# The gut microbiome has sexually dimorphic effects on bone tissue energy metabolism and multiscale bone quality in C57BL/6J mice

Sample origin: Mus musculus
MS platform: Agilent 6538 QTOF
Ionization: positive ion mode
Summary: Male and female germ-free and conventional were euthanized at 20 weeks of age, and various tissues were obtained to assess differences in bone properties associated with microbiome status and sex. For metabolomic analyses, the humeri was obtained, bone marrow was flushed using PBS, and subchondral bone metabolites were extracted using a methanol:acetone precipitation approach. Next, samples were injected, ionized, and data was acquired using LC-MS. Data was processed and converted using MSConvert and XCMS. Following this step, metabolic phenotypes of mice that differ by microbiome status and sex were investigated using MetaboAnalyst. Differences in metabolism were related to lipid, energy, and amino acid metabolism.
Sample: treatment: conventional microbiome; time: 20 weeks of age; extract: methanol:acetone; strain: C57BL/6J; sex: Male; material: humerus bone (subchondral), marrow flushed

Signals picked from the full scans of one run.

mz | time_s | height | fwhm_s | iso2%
553.308 | 173 | 1.2e4 | 14 | -
486.264 | 173 | 1.1e4 | 7 | -
116.102 | 175 | 9.0e3 | 14 | -
324.234 | 177 | 1.2e4 | 10 | -
152.115 | 179 | 1.2e4 | 86 | -
324.241 | 179 | 1.2e4 | 25 | -
477.226 | 179 | 1.1e4 | 10 | -
539.052 | 179 | 9.2e3 | 11 | -
495.123 | 180 | 8.0e3 | 7 | -
304.292 | 182 | 8.5e3 | 14 | -
379.188 | 184 | 8.8e3 | 10 | -
336.064 | 186 | 9.5e3 | 11 | -
993.567 | 186 | 8.9e3 | 5 | -
312.322 | 186 | 8.5e3 | 10 | -
643.288 | 186 | 7.9e3 | 12 | -
320.090 | 186 | 7.9e3 | 12 | -
139.104 | 186 | 7.8e3 | 19 | -
284.290 | 187 | 1.2e4 | 31 | -
124.148 | 188 | 1.3e4 | 18 | -
426.351 | 188 | 1.1e4 | 25 | -
561.288 | 188 | 1.1e4 | 10 | -
221.035 | 188 | 1.0e4 | 30 | -
464.997 | 190 | 1.1e4 | 18 | -
536.286 | 190 | 1.0e4 | 10 | -
504.328 | 190 | 9.6e3 | 11 | -
315.156 | 191 | 1.2e4 | 25 | -
147.087 | 192 | 7.4e3 | 14 | -
344.997 | 194 | 8.4e3 | 15 | -
521.252 | 197 | 1.3e4 | 11 | -
243.019 | 197 | 1.0e4 | 23 | -
424.163 | 197 | 7.5e3 | 7 | -
606.380 | 197 | 6.6e3 | 5 | -
581.321 | 198 | 1.1e4 | 23 | -
226.152 | 198 | 1.1e4 | 33 | -
423.211 | 198 | 8.1e3 | 10 | -
242.922 | 199 | 9.7e3 | 12 | -
573.332 | 199 | 9.1e3 | 11 | -
671.337 | 199 | 7.7e3 | 15 | -
687.309 | 199 | 6.4e3 | 7 | -
212.140 | 201 | 1.1e4 | 40 | -
131.959 | 201 | 8.6e3 | 10 | -
270.975 | 201 | 7.1e3 | 5 | -
158.959 | 201 | 7.1e3 | 7 | -
548.353 | 202 | 1.0e4 | 7 | -
172.130 | 203 | 1.2e4 | 16 | -
306.072 | 203 | 8.4e3 | 8 | -
452.210 | 203 | 7.0e3 | 8 | -
176.141 | 203 | 6.4e3 | 7 | -
164.139 | 203 | 5.9e3 | 12 | -
206.890 | 205 | 1.3e4 | 5 | -
564.341 | 205 | 1.1e4 | 5 | -
1065.645 | 205 | 4.7e3 | 7 | -
448.660 | 207 | 3.0e3 | 7 | -
272.787 | 209 | 7.9e3 | 5 | -
581.245 | 209 | 3.3e3 | 5 | -
467.182 | 210 | 1.2e4 | 11 | -
288.765 | 210 | 8.1e3 | 14 | -
132.099 | 210 | 7.5e3 | 11 | -
1081.610 | 210 | 6.6e3 | 5 | -
322.046 | 210 | 4.3e3 | 8 | -
238.836 | 210 | 4.1e3 | 18 | -
121.086 | 211 | 6.7e3 | 35 | -
137.110 | 211 | 6.4e3 | 27 | -
420.654 | 211 | 4.9e3 | 11 | -
107.070 | 211 | 4.2e3 | 11 | -
158.149 | 211 | 3.9e3 | 11 | -
462.638 | 211 | 3.0e3 | 7 | -
122.141 | 213 | 7.5e3 | 15 | -
114.088 | 213 | 4.9e3 | 7 | -
846.326 | 213 | 4.2e3 | 11 | -
176.150 | 213 | 4.1e3 | 5 | -
430.685 | 213 | 3.7e3 | 10 | -
622.527 | 213 | 3.6e3 | 10 | -
856.356 | 213 | 3.5e3 | 5 | -
848.325 | 213 | 3.1e3 | 10 | -
306.736 | 214 | 7.4e3 | 18 | -
132.135 | 214 | 5.1e3 | 12 | -
712.434 | 214 | 3.9e3 | 7 | -
862.302 | 214 | 3.7e3 | 7 | -
864.294 | 214 | 3.7e3 | 8 | -
872.330 | 214 | 3.6e3 | 8 | -
860.306 | 214 | 3.4e3 | 5 | -
478.610 | 214 | 3.2e3 | 12 | -
172.847 | 214 | 3.2e3 | 11 | -
828.352 | 214 | 3.1e3 | 5 | -
304.735 | 216 | 1.2e4 | 19 | -
302.741 | 216 | 1.0e4 | 16 | -
438.624 | 216 | 6.5e3 | 16 | -
906.273 | 216 | 3.2e3 | 7 | -
318.716 | 217 | 9.3e3 | 12 | -
246.780 | 217 | 8.8e3 | 15 | -
244.785 | 217 | 6.9e3 | 16 | -
436.623 | 217 | 6.0e3 | 11 | -
512.554 | 217 | 3.8e3 | 8 | -
894.248 | 217 | 3.4e3 | 7 | -
254.810 | 218 | 9.4e3 | 26 | -
256.807 | 218 | 8.0e3 | 25 | -
452.602 | 218 | 6.6e3 | 10 | -
454.594 | 218 | 5.4e3 | 7 | -
446.658 | 218 | 4.6e3 | 19 | -
